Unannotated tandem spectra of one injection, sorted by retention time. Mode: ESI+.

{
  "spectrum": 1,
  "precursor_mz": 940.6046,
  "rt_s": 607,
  "mass": [313.2731,363.1801,420.2009,448.1937,576.5167,639.2257,658.2584,901.5524,919.5587,920.5458,922.5640,937.5535,938.5568,940.6049],
  "relInt": [9,4,3,3,3,3,3,4,5,4,3,7,4,100]
}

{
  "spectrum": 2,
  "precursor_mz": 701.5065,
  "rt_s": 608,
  "mass": [223.0981,267.0884,294.2800,332.1842,376.1751,460.3054,563.4993,564.4995,589.3867,603.5389,604.5333,644.3787,645.3746,701.5048],
  "relInt": [3,3,4,3,4,4,11,4,10,13,8,4,4,100]
}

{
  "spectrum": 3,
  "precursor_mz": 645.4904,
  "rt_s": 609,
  "mass": [177.0886,190.1291,193.1198,245.1176,265.1761,266.1827,286.1443,309.2039,310.2041,332.2256,337.2315,338.2426,378.2285,469.3452],
  "relInt": [100,15,44,19,39,13,28,53,17,13,49,21,41,19]
}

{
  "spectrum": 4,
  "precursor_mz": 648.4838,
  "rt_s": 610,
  "mass": [177.0882,193.1210,265.1762,286.1458,287.1466,304.1509,309.1997,322.1652,332.2222,378.2266,379.2253,406.2234,434.2792,490.3462],
  "relInt": [37,20,18,94,27,62,15,19,17,100,20,47,18,21]
}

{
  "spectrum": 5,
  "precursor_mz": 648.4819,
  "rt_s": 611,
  "mass": [190.1241,245.1163,286.1427,304.1519,322.1648,332.2235,360.2130,378.2261,379.2307,406.2204,434.2883,462.2882,490.3463,645.4432],
  "relInt": [21,23,100,34,28,15,19,58,15,21,30,19,18,16]
}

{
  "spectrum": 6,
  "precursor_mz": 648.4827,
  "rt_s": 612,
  "mass": [190.1251,245.1179,286.1415,304.1590,322.1651,332.2248,350.1625,378.2256,388.2775,406.2219,416.2755,434.2859,491.3583,646.6221],
  "relInt": [26,60,91,74,53,38,40,100,49,27,30,33,32,27]
}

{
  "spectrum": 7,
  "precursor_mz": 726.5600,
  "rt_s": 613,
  "mass": [228.0871,237.0779,239.0884,246.1485,257.1025,290.1367,318.1302,336.1459,340.2126,358.2220,442.2767,452.3383,554.4066,666.5306],
  "relInt": [23,35,24,52,23,76,36,100,38,45,29,40,33,33]
}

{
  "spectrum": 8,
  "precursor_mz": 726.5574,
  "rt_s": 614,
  "mass": [211.0621,228.0907,239.0919,244.1337,246.1517,290.1398,318.1339,336.1439,340.2130,452.3382,470.3479,554.4067,555.4076,666.5308],
  "relInt": [28,52,47,29,53,100,90,97,96,54,32,73,34,59]
}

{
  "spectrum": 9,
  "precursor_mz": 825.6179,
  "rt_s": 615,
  "mass": [260.1653,283.1170,288.1605,306.1716,316.1497,332.1517,333.1530,334.1645,335.1681,352.1760,464.2929,770.5574,822.5714,823.5862],
  "relInt": [4,5,8,16,8,9,5,100,16,13,7,4,5,6]
}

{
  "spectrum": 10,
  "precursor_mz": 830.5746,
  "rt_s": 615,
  "mass": [295.1135,334.1664,335.1642,563.5040,564.4993,650.5716,718.4484,719.4525,768.5461,770.5573,771.5560,773.5359,828.5524,830.5781],
  "relInt": [4,22,6,11,3,5,4,3,3,8,6,4,20,100]
}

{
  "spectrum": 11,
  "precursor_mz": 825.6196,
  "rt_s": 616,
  "mass": [184.0733,260.1604,288.1613,306.1758,332.1497,334.1642,335.1689,350.1655,352.1758,392.1696,464.2997,821.5422,822.5433,823.5916],
  "relInt": [2,3,8,9,15,100,15,4,14,3,6,4,5,4]
}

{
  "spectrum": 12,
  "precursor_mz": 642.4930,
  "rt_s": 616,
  "mass": [175.0396,193.0512,211.0598,212.0633,229.0723,230.0736,341.1939,351.2979,352.2993,369.3074,370.3033,408.2982,412.3738,639.5571],
  "relInt": [9,45,83,13,100,9,8,12,19,10,13,8,8,15]
}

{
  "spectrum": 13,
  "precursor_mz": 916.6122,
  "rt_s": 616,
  "mass": [277.1400,321.1283,360.1839,376.1750,378.1913,520.2419,591.2595,592.2654,609.2700,856.5898,857.5784,902.5588,914.6108,916.6109],
  "relInt": [5,5,8,5,11,6,16,9,9,7,5,5,5,100]
}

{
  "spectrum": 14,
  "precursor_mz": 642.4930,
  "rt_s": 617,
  "mass": [184.0627,193.0495,202.0696,209.0859,211.0609,212.0627,213.0762,229.0725,268.1953,296.1820,314.1938,315.2105,369.3108,444.3262],
  "relInt": [41,69,34,15,100,16,21,72,18,17,53,13,22,15]
}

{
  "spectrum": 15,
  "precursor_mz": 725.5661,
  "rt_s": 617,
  "mass": [234.1118,248.1284,250.1406,262.1448,266.1367,290.1341,291.1406,294.1350,295.1469,312.1452,313.1487,336.1449,603.5385,723.5239],
  "relInt": [20,21,17,10,9,18,9,100,13,20,9,12,11,10]
}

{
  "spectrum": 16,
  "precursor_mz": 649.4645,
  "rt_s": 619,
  "mass": [211.0592,213.0758,214.0802,286.1416,322.1688,425.2138,535.3190,536.3182,537.3423,538.3406,589.4425,647.4493,647.6234,649.4631],
  "relInt": [3,19,4,3,2,3,8,2,29,5,7,23,2,100]
}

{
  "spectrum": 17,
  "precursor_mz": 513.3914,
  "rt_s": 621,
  "mass": [175.1472,269.1115,270.0960,272.1601,384.3233,398.2111,479.3062,481.3688,482.3715,496.4059,499.3737,501.3799,511.4077,513.3908],
  "relInt": [13,9,10,9,10,8,9,100,38,8,15,9,15,60]
}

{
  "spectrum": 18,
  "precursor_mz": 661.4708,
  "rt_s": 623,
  "mass": [237.2201,290.1338,297.2061,298.2130,351.3032,352.2801,365.3159,369.3123,387.3197,477.3222,478.3184,549.3359,563.5027,564.4937],
  "relInt": [30,23,49,20,87,22,22,70,18,22,26,43,100,18]
}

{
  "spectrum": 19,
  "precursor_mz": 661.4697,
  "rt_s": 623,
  "mass": [297.2002,306.2795,351.2981,352.2860,365.3112,369.3118,477.3157,491.3303,549.3427,549.4788,563.5042,564.5096,658.6191,661.4658],
  "relInt": [27,25,35,29,15,40,23,15,32,24,49,32,17,100]
}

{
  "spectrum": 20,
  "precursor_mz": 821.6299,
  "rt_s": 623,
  "mass": [317.2213,318.2204,323.1549,332.1469,334.1655,345.2127,352.1747,389.2065,407.2130,435.2889,547.4127,593.2632,649.4738,819.5722],
  "relInt": [39,16,22,21,100,26,32,84,29,18,17,20,18,23]
}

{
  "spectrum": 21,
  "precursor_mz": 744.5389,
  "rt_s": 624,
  "mass": [251.0924,308.1479,309.1503,572.3885,599.5046,600.5054,601.5069,603.5316,604.5377,632.4155,684.5162,685.5188,742.5223,744.5366],
  "relInt": [3,12,4,4,8,13,5,6,3,6,14,5,7,100]
}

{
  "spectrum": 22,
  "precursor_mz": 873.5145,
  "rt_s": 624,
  "mass": [308.0938,385.2991,447.2948,534.2566,563.4989,593.2784,623.5532,737.5029,813.4984,814.4916,841.4949,871.5603,871.6109,873.5115],
  "relInt": [2,2,3,2,2,6,2,3,3,4,5,2,4,100]
}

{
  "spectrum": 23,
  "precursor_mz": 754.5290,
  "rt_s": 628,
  "mass": [257.2238,276.2715,278.0861,290.0787,563.5054,564.5089,591.5382,613.5136,614.5268,617.5473,711.4906,712.4861,750.5492,751.5526],
  "relInt": [28,31,74,36,46,37,53,78,38,100,50,30,31,66]
}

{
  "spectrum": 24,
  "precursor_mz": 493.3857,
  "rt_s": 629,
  "mass": [223.1317,269.1328,270.1375,284.1262,343.7929,363.1700,369.2433,380.0682,381.2605,382.2618,383.2676,384.8690,491.5091,493.3858],
  "relInt": [4,28,3,2,2,2,2,2,96,19,4,2,3,100]
}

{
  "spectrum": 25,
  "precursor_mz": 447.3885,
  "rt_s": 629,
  "mass": [173.1342,187.1492,197.1375,211.1513,225.1615,271.2102,281.2288,353.3127,354.3367,393.3521,394.3666,395.3545,411.3622,412.3646],
  "relInt": [13,14,15,22,17,11,17,9,9,100,22,12,26,15]
}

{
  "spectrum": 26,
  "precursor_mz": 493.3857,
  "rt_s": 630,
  "mass": [203.1090,265.2174,269.1342,270.1369,285.1862,347.9917,381.2618,381.3865,382.2624,383.2675,427.3582,446.2810,455.4193,493.3859],
  "relInt": [3,4,20,3,3,2,100,2,21,6,3,2,2,65]
}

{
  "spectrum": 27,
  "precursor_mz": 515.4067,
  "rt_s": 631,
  "mass": [483.3805,484.3844,485.3857,501.3944,515.4055],
  "relInt": [100,27,6,2,94]
}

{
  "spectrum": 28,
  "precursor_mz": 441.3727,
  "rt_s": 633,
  "mass": [177.1577,191.1060,191.1821,192.1124,193.1198,193.1981,205.1212,269.2010,283.1991,329.2502,381.3541,425.2964,439.2268,441.3774],
  "relInt": [17,17,8,8,8,12,24,10,15,10,13,11,10,100]
}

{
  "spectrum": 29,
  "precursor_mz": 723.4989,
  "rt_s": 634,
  "mass": [228.0877,234.1099,299.2538,340.2112,424.2840,551.5077,554.4012,603.5375,604.5314,605.5370,625.5233,626.5159,666.5262,720.5268],
  "relInt": [59,58,43,38,41,94,47,100,88,45,57,43,98,40]
}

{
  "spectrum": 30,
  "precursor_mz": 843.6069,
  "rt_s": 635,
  "mass": [217.1041,258.1940,339.1254,404.2225,413.1724,563.5364,599.5103,732.4946,761.6092,762.5995,783.5883,784.5941,785.5702,843.6024],
  "relInt": [15,6,6,6,8,6,7,5,8,7,29,9,5,100]
}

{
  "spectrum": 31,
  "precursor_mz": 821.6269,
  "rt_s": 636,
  "mass": [217.1051,277.1508,337.1635,345.2171,361.2216,389.2135,391.2111,417.2735,449.2978,547.4189,593.4299,649.4821,761.6023,819.6226],
  "relInt": [35,25,26,100,24,24,22,21,31,28,23,30,27,25]
}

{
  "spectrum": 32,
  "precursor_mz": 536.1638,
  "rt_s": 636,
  "mass": [201.1634,281.0544,282.0519,282.2754,299.0627,300.0641,301.0568,326.9760,344.9784,345.9687,359.0302,415.0365,416.0289,534.3221],
  "relInt": [13,33,27,19,100,36,25,16,32,15,13,25,16,15]
}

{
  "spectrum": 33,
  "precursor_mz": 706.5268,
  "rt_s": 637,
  "mass": [177.0888,193.1183,265.1796,266.1826,337.2350,338.2351,426.3308,497.3711,550.4044,589.5262,594.3959,595.3969,704.5497,706.5213],
  "relInt": [50,31,84,13,100,17,17,16,21,39,31,19,14,86]
}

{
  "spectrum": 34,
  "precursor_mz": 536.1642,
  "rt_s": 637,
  "mass": [220.1149,239.0931,280.1296,281.0499,282.2834,283.0359,299.0618,300.0583,326.9674,359.0288,415.0413,416.0322,489.4222,533.3197],
  "relInt": [13,26,16,54,25,15,100,39,43,16,23,26,16,14]
}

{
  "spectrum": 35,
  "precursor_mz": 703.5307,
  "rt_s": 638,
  "mass": [177.0895,251.2360,265.1768,337.2327,338.2414,425.3214,426.3224,550.4078,561.4891,562.4930,590.5400,594.3912,603.5308,604.5435],
  "relInt": [77,16,100,54,24,21,13,19,15,12,11,14,42,22]
}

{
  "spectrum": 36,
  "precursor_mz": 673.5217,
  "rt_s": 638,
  "mass": [177.0885,178.0925,193.1190,209.1508,265.1751,337.2331,338.2354,353.2617,425.3210,426.3215,497.3781,577.5185,578.5204,670.4944],
  "relInt": [100,10,66,8,53,98,17,15,24,8,22,18,8,10]
}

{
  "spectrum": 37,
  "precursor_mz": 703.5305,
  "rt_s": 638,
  "mass": [177.0882,193.1203,265.1765,266.1773,337.2335,425.3206,497.3800,550.4039,589.5357,590.5217,594.3920,603.5309,604.5347,701.4927],
  "relInt": [95,24,100,20,39,22,19,26,44,37,25,92,38,24]
}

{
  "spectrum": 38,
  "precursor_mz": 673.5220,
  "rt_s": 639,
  "mass": [177.0886,178.0897,193.1187,194.1238,265.1784,266.1823,337.2353,338.2355,353.2622,425.3252,497.3792,577.5183,578.5142,670.5114],
  "relInt": [63,9,50,7,29,6,100,9,5,10,31,14,5,6]
}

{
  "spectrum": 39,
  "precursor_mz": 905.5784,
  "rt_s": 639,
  "mass": [567.2601,568.2687,592.2702,593.2734,594.2756,626.2718,627.2788,628.2802,885.5507,886.5501,902.5471,903.5449,903.6043,905.5776],
  "relInt": [20,5,4,6,5,16,45,22,5,6,4,9,7,100]
}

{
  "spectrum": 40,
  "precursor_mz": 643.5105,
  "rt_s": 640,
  "mass": [177.0896,178.0943,193.1206,194.1232,209.1501,265.1782,337.2350,338.2355,353.2669,355.2466,365.1898,377.3181,497.3786,498.3847],
  "relInt": [69,6,65,9,9,7,100,12,12,4,9,4,27,10]
}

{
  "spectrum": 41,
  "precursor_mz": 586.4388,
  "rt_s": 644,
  "mass": [250.0619,342.2200,362.1844,362.2330,418.2515,419.2515,474.3164,475.3147,476.3160,530.3741,531.3803,553.5157,570.5233,586.4302],
  "relInt": [2,5,9,3,25,8,100,38,3,23,8,2,3,3]
}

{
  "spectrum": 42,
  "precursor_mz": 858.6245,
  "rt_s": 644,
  "mass": [221.1153,263.1068,265.0997,293.0989,293.1710,303.0246,311.1139,312.1217,335.2209,367.1755,368.1732,635.4729,803.5595,856.5991],
  "relInt": [11,10,14,21,16,11,100,10,10,23,14,10,10,21]
}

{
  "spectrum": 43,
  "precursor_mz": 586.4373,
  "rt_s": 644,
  "mass": [289.1107,306.1214,324.2061,362.1908,418.2525,419.2545,420.2626,474.3117,475.3156,476.3177,530.3787,530.9857,531.3801,532.3850],
  "relInt": [2,2,3,6,24,12,2,100,27,4,21,4,8,2]
}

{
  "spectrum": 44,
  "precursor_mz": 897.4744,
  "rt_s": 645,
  "mass": [248.1332,415.1765,521.4760,561.2733,563.2254,564.2340,566.2198,619.2758,620.2990,623.2880,675.3500,676.3544,677.3697,711.3008],
  "relInt": [13,15,15,12,100,19,13,36,29,12,19,20,11,11]
}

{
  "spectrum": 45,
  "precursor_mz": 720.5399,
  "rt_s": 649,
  "mass": [259.1166,261.2653,262.1505,393.2731,452.3037,564.4239,565.4257,603.5320,608.4210,609.4327,609.4716,625.5119,626.5263,720.5386],
  "relInt": [18,15,15,21,48,68,15,42,20,17,16,18,20,100]
}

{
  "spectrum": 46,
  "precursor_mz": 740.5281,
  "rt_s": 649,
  "mass": [244.2278,263.2374,266.2436,275.1161,319.2620,363.3058,393.2804,550.4814,567.3162,599.5022,600.4963,601.5106,603.5364,694.4558],
  "relInt": [9,16,9,9,11,13,13,11,9,100,37,9,11,11]
}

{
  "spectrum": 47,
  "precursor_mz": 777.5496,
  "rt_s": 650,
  "mass": [184.0738,197.1277,266.1752,267.0872,281.0509,285.0971,299.0634,307.2571,355.0720,429.0879,717.5193,737.5314,775.5314,777.5513],
  "relInt": [36,9,11,30,10,9,10,9,15,10,14,8,63,100]
}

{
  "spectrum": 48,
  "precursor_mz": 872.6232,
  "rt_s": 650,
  "mass": [225.1528,318.1663,344.2203,363.1571,380.1802,592.2761,593.2657,728.5972,760.4976,810.5804,812.6092,869.5977,870.6081,872.6256],
  "relInt": [5,3,3,4,5,3,8,4,4,3,5,4,12,100]
}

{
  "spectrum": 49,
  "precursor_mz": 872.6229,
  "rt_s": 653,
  "mass": [201.1666,364.1584,380.1695,381.1885,382.1734,593.2759,595.2750,701.7829,761.5128,812.5903,813.6002,869.6377,870.6036,872.6180],
  "relInt": [4,4,4,9,4,5,5,4,4,4,3,5,11,100]
}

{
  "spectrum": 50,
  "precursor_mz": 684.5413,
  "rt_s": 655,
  "mass": [195.0658,221.0456,239.0572,250.1113,257.0661,313.1299,343.1799,367.3005,440.3725,563.5060,564.5013,585.4881,589.5221,670.5436],
  "relInt": [14,26,100,7,7,14,7,8,6,16,6,12,12,7]
}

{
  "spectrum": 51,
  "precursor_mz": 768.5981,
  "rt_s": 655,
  "mass": [238.0652,265.0760,267.0833,283.0818,285.1013,294.1307,350.1973,368.2159,396.2775,424.2700,442.2827,480.3357,481.3334,555.4008],
  "relInt": [20,25,24,25,23,23,89,50,20,100,38,81,23,26]
}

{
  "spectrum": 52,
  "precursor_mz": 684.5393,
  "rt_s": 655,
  "mass": [195.0368,195.0656,221.0478,239.0562,240.0592,249.1132,295.1223,313.1267,391.2888,563.4993,564.4966,585.4854,664.5485,670.5410],
  "relInt": [4,11,13,100,11,4,10,7,7,13,4,10,5,4]
}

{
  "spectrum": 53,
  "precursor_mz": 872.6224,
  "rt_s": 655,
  "mass": [290.1765,335.1645,362.1591,455.1869,525.3615,592.2710,808.5436,812.5811,812.6478,813.4227,814.6860,869.6442,870.6074,872.6209],
  "relInt": [4,2,5,3,2,4,2,4,3,2,2,5,7,100]
}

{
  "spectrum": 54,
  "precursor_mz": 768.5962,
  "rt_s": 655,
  "mass": [250.1456,256.0773,322.1303,350.1959,368.2066,424.2726,425.2758,442.2791,473.2582,480.3360,481.3349,498.3367,554.4026,625.5179],
  "relInt": [23,19,32,80,47,50,39,21,22,100,34,21,21,29]
}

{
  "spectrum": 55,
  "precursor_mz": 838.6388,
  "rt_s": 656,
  "mass": [179.1307,274.0469,275.0480,284.1869,323.2411,477.2945,561.3857,563.2382,690.4624,761.5853,762.6075,763.6076,775.4882,838.6428],
  "relInt": [8,39,10,8,8,10,8,8,9,16,22,10,8,100]
}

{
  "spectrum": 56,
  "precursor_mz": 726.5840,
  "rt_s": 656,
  "mass": [184.0919,217.0818,233.1065,234.1157,250.1483,299.2450,427.3582,553.5053,589.4413,603.5355,604.5405,625.5188,626.5169,723.5139],
  "relInt": [13,13,13,43,13,13,17,20,17,100,58,52,44,16]
}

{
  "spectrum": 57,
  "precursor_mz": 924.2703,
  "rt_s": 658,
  "mass": [223.0619,281.0490,299.0622,341.0179,355.0690,356.0707,357.0664,359.0285,360.0249,371.1026,373.0865,429.0880,430.0911,922.0126],
  "relInt": [14,10,37,17,100,31,25,33,12,37,8,26,11,60]
}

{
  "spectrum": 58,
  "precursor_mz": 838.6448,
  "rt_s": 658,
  "mass": [270.1712,274.0456,305.1610,309.0469,395.3543,417.2677,477.2945,607.4207,631.4579,761.6060,762.6046,784.5923,836.6708,838.6344],
  "relInt": [18,91,15,15,14,16,39,31,14,64,54,17,14,100]
}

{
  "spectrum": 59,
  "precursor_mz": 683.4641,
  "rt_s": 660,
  "mass": [195.0660,197.0835,211.0598,221.0450,222.0481,223.0610,239.0554,240.0606,241.0722,242.0739,295.1184,297.1352,563.5062,585.4833],
  "relInt": [15,20,8,59,16,27,37,9,100,7,11,8,15,9]
}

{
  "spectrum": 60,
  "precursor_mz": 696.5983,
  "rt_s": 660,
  "mass": [350.2319,353.3153,363.2995,376.3148,377.3141,399.3196,400.3199,417.3358,577.5245,578.5162,599.5087,692.5152,693.5206,694.5145],
  "relInt": [11,12,26,15,13,66,21,26,37,15,15,32,100,30]
}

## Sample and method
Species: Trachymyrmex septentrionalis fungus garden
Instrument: maXis
Study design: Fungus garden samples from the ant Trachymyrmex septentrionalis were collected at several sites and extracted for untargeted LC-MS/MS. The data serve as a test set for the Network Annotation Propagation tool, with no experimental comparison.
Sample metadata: extract: dichloromethane/methanol; material: fungus garden; method: C18 reversed phase, ESI, maXis Q-TOF
Study: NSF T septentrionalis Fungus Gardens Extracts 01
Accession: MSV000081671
